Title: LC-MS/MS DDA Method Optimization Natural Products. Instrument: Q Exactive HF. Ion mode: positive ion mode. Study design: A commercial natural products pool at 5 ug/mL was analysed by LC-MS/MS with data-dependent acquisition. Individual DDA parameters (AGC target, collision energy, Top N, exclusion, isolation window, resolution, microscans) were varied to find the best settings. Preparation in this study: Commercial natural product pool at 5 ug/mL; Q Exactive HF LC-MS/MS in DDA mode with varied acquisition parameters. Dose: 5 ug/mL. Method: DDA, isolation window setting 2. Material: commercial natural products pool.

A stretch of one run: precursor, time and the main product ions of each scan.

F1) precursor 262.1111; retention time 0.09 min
(73.047, 46),(91.058, 56),(221.084, 10),(239.095, 100),(240.095, 9)

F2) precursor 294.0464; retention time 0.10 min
(73.048, 12),(91.058, 13),(149.024, 27),(225.043, 33),(239.098, 6),(266.015, 7)
(266.998, 8),(268.980, 14),(269.014, 100),(270.015, 15),(271.001, 7),(271.030, 36)
(284.026, 10),(285.010, 52),(294.047, 26)

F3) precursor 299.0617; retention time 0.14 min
(52.057, 17),(55.075, 19),(64.918, 23),(73.047, 31),(91.058, 43),(217.776, 90)
(267.019, 28),(268.977, 51),(284.031, 90),(285.032, 100)

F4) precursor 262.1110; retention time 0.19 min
(73.047, 48),(91.058, 54),(221.084, 12),(239.095, 100),(240.097, 11)

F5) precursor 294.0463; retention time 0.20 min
(73.048, 10),(91.058, 14),(149.023, 25),(217.878, 21),(217.904, 10),(225.043, 42)
(239.977, 5),(252.983, 8),(255.002, 8),(268.982, 7),(269.014, 100),(270.014, 11)
(271.030, 32),(284.023, 11),(285.010, 44),(287.028, 7),(294.045, 19)

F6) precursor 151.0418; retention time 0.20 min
(50.912, 20),(67.030, 70),(68.033, 37),(73.048, 67),(74.047, 41),(75.027, 64)
(75.044, 45),(78.034, 23),(81.071, 71),(91.058, 79),(92.057, 23),(93.037, 48)
(93.055, 63),(95.049, 27),(95.086, 77),(96.045, 78),(100.936, 72),(105.071, 33)
(109.065, 42),(109.077, 49),(109.102, 38),(124.039, 50),(151.040, 100)

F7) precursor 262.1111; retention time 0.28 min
(73.047, 42),(91.058, 55),(218.755, 6),(218.780, 6),(221.084, 10),(239.095, 100)
(240.094, 8)

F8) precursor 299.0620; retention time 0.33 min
(90.948, 7),(219.022, 5),(224.231, 7),(244.886, 9),(266.998, 6),(283.029, 19)
(284.034, 6),(299.062, 100)

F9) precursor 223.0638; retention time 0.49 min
(73.047, 34),(91.058, 43),(155.975, 27),(172.005, 15),(177.128, 13),(184.059, 13)
(190.985, 29),(192.964, 53),(194.909, 14),(207.034, 31),(209.012, 32),(223.063, 100)

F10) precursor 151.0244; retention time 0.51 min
(68.983, 20),(82.014, 26),(86.993, 25),(100.025, 51),(105.004, 25),(110.009, 12)
(118.035, 24),(123.014, 6),(128.019, 100),(128.987, 9),(129.020, 8),(132.102, 6)
(146.030, 33)

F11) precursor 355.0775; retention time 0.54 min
(68.050, 7),(73.047, 10),(90.977, 8),(91.058, 17),(132.004, 17),(160.930, 5)
(207.004, 5),(224.032, 14),(225.016, 100),(226.018, 5),(243.026, 14),(243.965, 5)
(251.031, 16),(266.042, 31),(267.074, 8),(270.976, 8),(285.009, 12),(292.059, 4)
(309.085, 49),(327.092, 11)

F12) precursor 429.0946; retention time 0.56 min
(90.977, 4),(91.058, 6),(132.003, 10),(149.030, 16),(191.040, 16),(219.762, 4)
(219.783, 4),(276.093, 9),(293.120, 100),(294.123, 5)

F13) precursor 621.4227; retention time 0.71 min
(74.097, 100),(147.186, 10),(183.162, 55),(184.166, 5),(185.159, 12)

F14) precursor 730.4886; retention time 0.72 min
(74.097, 93),(75.101, 6),(147.186, 13),(183.162, 100),(184.165, 7),(185.159, 17)
(218.096, 7),(292.228, 6)

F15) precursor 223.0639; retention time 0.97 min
(55.935, 14),(61.011, 15),(62.019, 100),(71.930, 17),(72.938, 8),(73.047, 8)
(90.948, 11),(91.058, 10),(105.917, 6),(118.925, 10),(134.956, 9),(136.936, 5)
(150.951, 17),(151.959, 5),(152.965, 4),(155.975, 5),(168.962, 4),(172.974, 5)
(174.954, 7),(177.958, 4),(178.086, 5),(190.985, 9),(192.964, 18),(196.957, 6)
(199.985, 5),(200.973, 5),(209.012, 9),(221.093, 12),(223.063, 26)

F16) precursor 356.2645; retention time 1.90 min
(57.071, 9),(74.097, 100),(76.995, 4),(91.057, 11),(147.933, 4),(218.759, 9)
(286.009, 5)

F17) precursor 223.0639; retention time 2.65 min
(62.019, 17),(91.058, 24),(155.974, 25),(156.983, 16),(168.133, 18),(174.953, 20)
(190.985, 35),(192.964, 100),(200.971, 29),(209.012, 28),(220.940, 31),(223.064, 37)

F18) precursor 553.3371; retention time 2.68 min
(72.886, 5),(74.097, 100),(86.892, 6),(218.872, 20),(303.332, 8),(319.927, 5)
(327.202, 15),(400.291, 14),(409.016, 5)

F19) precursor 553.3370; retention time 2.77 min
(57.071, 7),(65.980, 5),(74.097, 100),(174.802, 6),(302.029, 7),(303.328, 8)
(327.200, 9),(400.292, 12),(496.172, 6)

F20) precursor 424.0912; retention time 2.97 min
(62.982, 36),(143.008, 14),(187.975, 73),(195.030, 6),(195.051, 100),(201.990, 6)
(202.999, 98),(204.005, 8),(210.191, 5),(212.133, 5),(218.767, 20),(303.337, 6)
(378.104, 13),(424.092, 82)

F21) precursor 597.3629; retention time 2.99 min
(57.071, 4),(74.097, 100),(371.226, 12),(444.316, 10)

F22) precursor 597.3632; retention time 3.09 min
(57.071, 5),(74.097, 100),(89.060, 5),(371.227, 10),(444.319, 11)

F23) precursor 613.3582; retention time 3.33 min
(74.097, 100),(89.060, 50),(133.086, 43),(177.113, 19),(222.961, 7),(415.254, 49)
(425.010, 5),(460.311, 33),(461.315, 6),(488.342, 10)

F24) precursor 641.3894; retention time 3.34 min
(57.071, 5),(74.097, 100),(89.060, 4),(133.086, 5),(217.195, 6),(415.254, 12)
(488.343, 11)

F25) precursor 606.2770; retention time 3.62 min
(66.047, 6),(162.839, 8),(216.779, 47),(303.317, 11),(303.350, 8),(481.262, 100)
(482.261, 16)

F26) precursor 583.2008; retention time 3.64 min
(115.006, 2),(142.938, 2),(153.176, 2),(335.836, 2),(463.252, 28),(464.258, 3)
(583.201, 100)

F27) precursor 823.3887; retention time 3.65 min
(144.081, 28),(212.128, 15),(355.202, 100),(356.205, 15)

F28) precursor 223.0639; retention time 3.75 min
(144.997, 29),(155.975, 100),(156.982, 39),(177.957, 61),(200.973, 34),(217.020, 79)
(217.046, 93),(223.065, 66)

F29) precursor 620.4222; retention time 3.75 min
(57.071, 10),(74.097, 100),(82.083, 6),(89.060, 11),(90.948, 5),(128.165, 7)
(495.242, 30),(496.245, 7)

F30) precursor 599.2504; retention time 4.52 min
(55.050, 5),(104.108, 4),(104.936, 4),(105.087, 5),(135.170, 4),(153.107, 5)
(155.088, 5),(261.138, 5),(303.340, 9),(305.129, 7),(317.130, 7),(331.142, 8)
(332.150, 7),(394.154, 8),(406.156, 10),(466.176, 17),(553.956, 5),(555.225, 14)
(558.664, 6),(599.250, 100)
